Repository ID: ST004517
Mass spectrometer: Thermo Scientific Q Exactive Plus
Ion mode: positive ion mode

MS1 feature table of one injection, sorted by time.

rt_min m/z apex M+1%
12.22 319.190 1.3e6 -
12.22 453.357 1.1e6 -
12.22 832.593 1.1e6 -
12.22 389.268 1.1e6 -
12.22 97.423 7.9e5 -
12.22 691.992 6.4e5 -
12.22 353.247 6.0e5 -
12.22 722.408 4.6e5 -
12.23 640.397 4.0e6 74
12.23 92.733 3.9e6 -
12.23 463.213 2.6e6 29
12.23 246.121 2.6e6 37
12.23 436.254 2.6e6 -
12.23 92.844 1.9e6 -
12.23 337.252 1.7e6 -
12.23 329.065 1.6e6 -
12.23 105.070 1.2e6 -
12.23 91.054 1.2e6 -
12.23 506.240 1.1e6 -
12.23 97.969 1.0e6 -
12.23 431.276 9.3e5 39
12.23 119.085 7.9e5 -
12.23 107.085 7.8e5 -
12.23 145.101 7.4e5 -
12.23 95.085 4.8e5 -
12.23 794.444 4.6e5 -
12.24 739.158 1.1e6 -
12.24 738.908 7.5e5 105
12.24 761.422 7.1e5 -
12.24 761.171 6.5e5 -
12.24 247.121 4.7e5 -
12.26 200.237 1.8e6 -
12.26 695.132 1.1e6 -
12.26 706.138 1.0e6 -
12.26 716.893 8.6e5 132
12.26 684.376 8.4e5 -
12.26 728.403 7.3e5 -
12.26 705.888 7.1e5 -
12.27 504.240 3.1e6 29
12.27 256.263 1.9e6 -
12.27 467.347 1.8e6 -
12.27 695.382 8.9e5 -
12.27 662.112 8.4e5 -
12.27 661.861 7.6e5 -
12.27 673.369 7.3e5 -
12.28 832.444 5.7e5 -
12.28 817.768 5.4e5 167
12.28 424.290 5.4e5 -
12.29 773.743 7.5e5 123
12.29 788.419 6.2e5 140
12.29 121.065 4.8e5 -
12.31 744.393 1.1e6 122
12.31 729.717 1.1e6 126
12.31 281.247 8.8e5 -
12.31 759.068 6.9e5 151
12.31 409.162 5.7e5 -
12.31 646.473 4.4e5 -
12.32 399.325 3.7e6 25
12.32 417.336 3.1e6 27
12.32 488.245 2.1e6 -
12.32 339.268 2.0e6 -
12.32 700.367 1.4e6 127
12.32 529.271 1.3e6 -
12.32 715.042 1.2e6 104
12.32 302.269 1.2e6 -
12.32 332.316 1.1e6 -
12.32 435.346 9.0e5 -
12.32 381.315 8.6e5 -
12.32 172.169 8.1e5 -
12.32 304.284 7.7e5 -
12.32 258.279 7.6e5 -
12.32 475.339 5.5e5 -
12.32 563.375 4.6e5 -
12.32 295.227 4.6e5 -
12.33 244.263 1.7e6 -
12.33 656.341 1.4e6 82
12.33 685.691 1.4e6 101
12.33 671.016 1.2e6 126
12.33 453.305 8.4e5 29
12.33 931.468 8.2e5 111
12.33 572.400 7.9e5 26
12.33 953.481 7.0e5 -
12.33 705.026 6.0e5 116
12.33 719.703 5.7e5 107
12.33 734.711 4.9e5 -
12.33 700.223 4.7e5 -
12.33 602.447 4.6e5 -
12.33 659.665 4.5e5 -
12.35 558.420 4.0e6 30
12.35 470.332 3.3e6 25
12.35 865.429 1.2e6 90
12.35 541.393 1.2e6 26
12.35 887.442 9.8e5 95
12.35 909.455 9.1e5 -
12.35 641.666 8.8e5 100
12.35 626.991 8.5e5 86
12.35 193.049 6.9e5 -
12.35 486.345 6.7e5 -
12.35 399.107 6.6e5 -
12.35 675.675 6.5e5 117
12.35 464.332 5.8e5 -
12.35 508.358 4.9e5 -
12.35 530.370 4.7e5 -
12.35 661.000 4.6e5 84
12.35 551.118 4.5e5 -
12.35 690.352 4.4e5 -
12.35 691.020 4.4e5 -
12.35 442.319 4.4e5 56
12.36 110.522 2.8e6 -
12.36 821.403 1.6e6 81
12.36 843.416 1.3e6 83
12.36 383.331 5.0e5 -
12.37 755.363 1.9e6 91
12.37 777.377 1.8e6 87
12.37 799.390 1.5e6 90
12.37 534.345 7.6e5 -
12.37 582.964 6.3e5 79
12.37 568.289 5.7e5 -
12.39 711.337 2.8e6 73
12.39 733.350 2.3e6 82
12.39 214.253 7.5e5 -
12.39 784.366 7.3e5 74
12.39 806.379 6.0e5 69
12.39 702.824 4.9e5 -
12.39 680.812 4.8e5 64
12.39 828.893 4.5e5 -
12.39 694.311 4.5e5 53
12.40 595.144 3.1e6 34
12.40 612.170 2.8e6 34
12.40 593.333 2.5e6 37
12.40 645.298 2.4e6 66
12.40 667.311 2.3e6 69
12.40 689.324 2.2e6 78
12.40 149.023 1.1e6 -
12.40 577.133 1.0e6 -
12.40 131.974 7.4e5 -
12.40 690.090 7.1e5 -
12.40 740.340 7.0e5 93
12.40 382.243 6.9e5 -
12.40 762.353 6.8e5 78
12.40 286.274 5.6e5 -
12.40 658.798 5.6e5 -
12.40 650.285 4.3e5 -
12.41 470.383 2.0e6 30
12.41 623.285 1.9e6 63
12.41 696.314 8.4e5 61
12.41 718.327 7.2e5 69
12.41 674.301 7.2e5 76
12.41 1140.485 4.4e5 -
12.43 656.197 1.4e6 34
12.43 639.170 1.4e6 34
12.43 1008.406 1.1e6 48
12.43 964.380 1.1e6 58
12.43 601.272 9.8e5 63
12.43 1052.432 8.7e5 -
12.43 621.159 8.4e5 -
12.43 367.562 8.2e5 -
12.43 661.152 7.4e5 -
12.43 579.259 7.3e5 -
12.43 652.288 6.5e5 66
12.43 1096.458 6.1e5 64
12.43 744.250 5.5e5 -
12.43 705.178 4.8e5 -
12.43 630.275 4.6e5 84
12.44 920.354 1.2e6 47
12.44 876.327 1.1e6 41
12.44 832.301 1.1e6 34
12.44 346.331 8.4e5 -
12.44 788.275 8.4e5 48
12.44 258.279 7.3e5 -
12.44 557.246 7.0e5 -
12.44 392.288 6.7e5 -
12.44 410.238 5.3e5 -
12.45 298.274 2.1e6 17
12.45 358.295 1.8e6 21
12.45 481.298 5.4e5 -
12.47 272.295 8.6e5 -
12.47 258.134 7.1e5 -
12.48 343.263 1.7e6 -
12.48 453.357 1.4e6 -
12.48 341.259 1.0e6 -
12.48 325.252 4.3e5 -
12.49 437.193 2.0e6 30
12.49 119.086 8.4e5 -
12.49 460.269 6.0e5 -
12.49 135.080 5.2e5 -
12.50 484.347 2.3e6 29
12.50 467.321 6.4e5 -
12.50 401.305 6.0e5 -
12.52 279.232 2.9e6 23
12.52 369.172 1.1e6 -
12.52 556.405 1.0e6 30
12.52 111.968 1.0e6 -
12.52 337.235 8.5e5 -
12.52 330.246 6.3e5 -
12.52 109.101 5.1e5 -
12.53 396.259 2.5e6 18
12.53 97.514 2.2e6 -
12.53 237.232 4.5e5 -
12.54 111.522 8.2e5 -
12.56 286.310 3.3e6 19
12.56 141.958 2.9e6 3
12.56 346.331 2.9e6 21
12.56 327.008 2.4e6 10
12.56 99.014 2.1e6 -
12.56 156.991 1.1e6 -
12.56 331.002 8.3e5 -
12.56 155.993 6.2e5 -
12.56 180.990 4.6e5 -
12.56 110.017 4.4e5 -
12.57 484.363 9.2e5 -
12.57 431.315 8.6e5 -
12.57 255.195 6.2e5 -
12.58 110.522 3.0e6 -
12.58 258.279 6.4e5 -
12.58 390.357 5.8e5 -
12.58 468.316 5.3e5 29
12.58 117.959 4.6e5 -
12.60 371.327 1.0e6 -
12.60 375.289 9.4e5 -
12.60 559.392 6.1e5 50
12.60 537.379 4.8e5 72
12.61 373.273 3.5e6 26
12.61 355.263 8.9e5 -
12.61 515.365 6.1e5 55
12.61 234.613 5.9e5 -
12.62 360.310 3.1e6 19
12.62 264.132 2.1e6 28
12.62 376.259 2.0e6 22
12.62 255.127 1.3e6 -
12.62 486.229 9.0e5 -
12.62 316.285 8.6e5 -
12.62 417.336 7.7e5 -
12.62 471.340 7.6e5 41
12.62 449.326 7.1e5 42
12.62 493.352 7.0e5 42
12.62 265.132 5.9e5 -
12.63 356.261 9.2e5 -
12.63 427.314 4.6e5 -
12.63 704.515 4.5e5 34
12.65 376.305 3.0e6 21
12.65 159.969 1.2e6 -
12.65 764.380 4.4e5 104
12.66 387.192 1.5e6 -
12.66 286.274 1.3e6 16
12.66 299.269 7.0e5 -
12.67 630.441 8.6e5 32
12.67 660.488 4.6e5 38
12.69 282.279 2.9e6 -
12.69 109.022 2.5e6 -
12.69 490.170 2.0e6 -
12.69 473.144 1.4e6 -
12.69 482.331 6.8e5 -
12.69 110.518 5.2e5 -
12.70 152.995 9.3e5 -
12.70 597.270 5.9e5 -
12.70 135.079 5.7e5 -
12.70 634.378 4.7e5 -
12.70 128.951 4.6e5 -
12.70 137.987 4.5e5 -
12.71 92.037 2.2e6 -
12.71 599.435 1.4e6 31
12.71 714.492 9.2e5 51
12.71 939.436 8.6e5 79
12.71 566.382 6.3e5 -
12.71 544.368 4.8e5 -
12.73 490.352 3.4e6 37
12.73 429.117 2.7e6 29
12.73 397.200 2.7e6 25
12.73 515.135 2.6e6 28
12.73 107.085 2.3e6 -
12.73 94.048 2.2e6 -
12.73 165.076 2.1e6 -
12.73 446.144 2.1e6 19
12.73 91.054 2.0e6 -
12.73 295.117 1.8e6 -
12.73 244.074 1.6e6 51
12.73 84.081 1.5e6 -
12.73 256.582 1.3e6 35
12.73 264.588 1.3e6 34
12.73 449.124 1.2e6 -
12.73 884.336 1.2e6 -
12.73 94.159 1.2e6 -
12.73 262.535 1.2e6 32
12.73 511.347 1.1e6 45
12.73 458.253 1.0e6 -
12.73 283.049 1.0e6 -
12.73 276.095 9.9e5 -
12.73 94.046 8.8e5 -
12.73 236.069 8.7e5 -
12.73 335.057 8.3e5 -
12.73 895.412 8.1e5 102
12.73 272.294 7.3e5 -
12.73 234.071 6.6e5 -
12.73 256.227 6.6e5 -
12.73 621.417 5.9e5 -
12.73 276.597 5.8e5 -
12.73 917.423 5.7e5 87
12.73 522.355 5.5e5 -
12.73 542.352 5.4e5 -
12.73 103.801 5.1e5 -
12.73 105.070 4.9e5 -
12.73 254.584 4.4e5 -
12.74 460.269 3.3e6 25
12.74 453.167 1.3e6 21
12.74 279.232 1.2e6 -
12.74 315.253 1.0e6 -
12.74 556.368 8.3e5 -
12.74 873.398 8.2e5 78
12.74 446.253 7.8e5 -
12.74 500.343 7.1e5 -
12.74 858.375 5.7e5 65
12.74 451.099 5.7e5 -
12.74 865.303 4.5e5 -
12.74 237.067 4.4e5 -
12.75 99.512 3.7e6 -
12.75 829.371 7.2e5 91
12.75 207.017 6.5e5 -
12.75 807.358 6.1e5 87
12.75 851.887 5.8e5 -
12.75 107.517 5.7e5 -
12.75 478.329 4.9e5 -
12.76 115.964 1.1e6 -
12.76 417.336 1.1e6 -
12.76 119.083 8.4e5 -
12.76 785.345 7.3e5 80
12.76 130.522 5.1e5 -
12.76 112.967 4.9e5 -
12.78 440.285 1.5e6 -
12.78 468.280 8.2e5 -
12.78 120.025 6.3e5 -
12.78 113.017 5.9e5 -
12.78 763.332 5.2e5 97
12.79 741.319 5.8e5 85
12.79 743.159 5.5e5 -
12.79 88.509 5.0e5 -
12.80 716.508 1.3e6 40
12.80 409.342 1.3e6 -
12.80 297.242 1.2e6 -
12.80 719.306 5.1e5 102
12.80 632.439 4.6e5 66
12.81 109.522 1.1e6 -
12.81 286.310 9.9e5 -
12.81 588.413 5.6e5 69
12.83 163.990 1.8e6 -
12.83 330.300 5.8e5 -
12.84 98.014 1.1e6 -
12.84 90.507 9.1e5 -
12.84 111.522 8.8e5 -
12.84 566.400 6.4e5 55
12.84 165.991 4.4e5 -
12.85 542.389 2.9e6 29
12.85 846.441 1.8e6 49
12.85 851.397 1.6e6 -
12.85 373.273 1.2e6 23
12.85 522.373 7.5e5 67
12.85 525.362 5.9e5 -
12.85 165.091 5.0e5 -
12.85 355.263 4.5e5 -
12.85 442.352 4.4e5 -
12.87 614.447 1.2e6 34
12.87 500.360 8.1e5 52
12.87 287.888 5.0e5 -
12.88 112.018 4.0e6 -
12.88 454.301 3.2e6 20
12.88 205.017 1.4e6 -
12.88 478.347 8.6e5 53
12.88 358.277 8.5e5 -
12.88 398.326 7.4e5 32
12.89 456.334 8.8e5 43
12.89 327.337 6.3e5 -
12.91 244.227 3.9e6 14
12.91 415.320 1.7e6 33
12.91 526.358 8.1e5 29
12.91 434.321 7.0e5 33
12.92 300.289 1.6e6 20
12.92 100.510 1.6e6 -
12.92 200.995 1.3e6 -
12.92 470.325 4.4e5 43
12.93 227.200 2.1e6 15
12.93 328.915 5.3e5 -
12.93 277.180 5.2e5 -
12.93 762.555 4.7e5 30
12.94 139.988 2.8e6 -
12.94 141.983 1.1e6 -
12.94 223.988 9.2e5 -
12.94 573.388 4.6e5 -
12.96 385.342 3.1e6 23
12.96 110.522 2.6e6 -
12.96 193.175 1.3e6 -
12.96 472.341 7.0e5 30
12.96 108.517 6.7e5 -
12.96 346.331 5.8e5 -
12.96 410.272 5.1e5 -
12.96 718.530 4.6e5 32
12.96 551.375 4.6e5 46
12.98 330.336 3.3e6 20
12.98 609.159 2.6e6 -
12.98 688.483 7.1e5 -
12.98 374.362 6.1e5 -
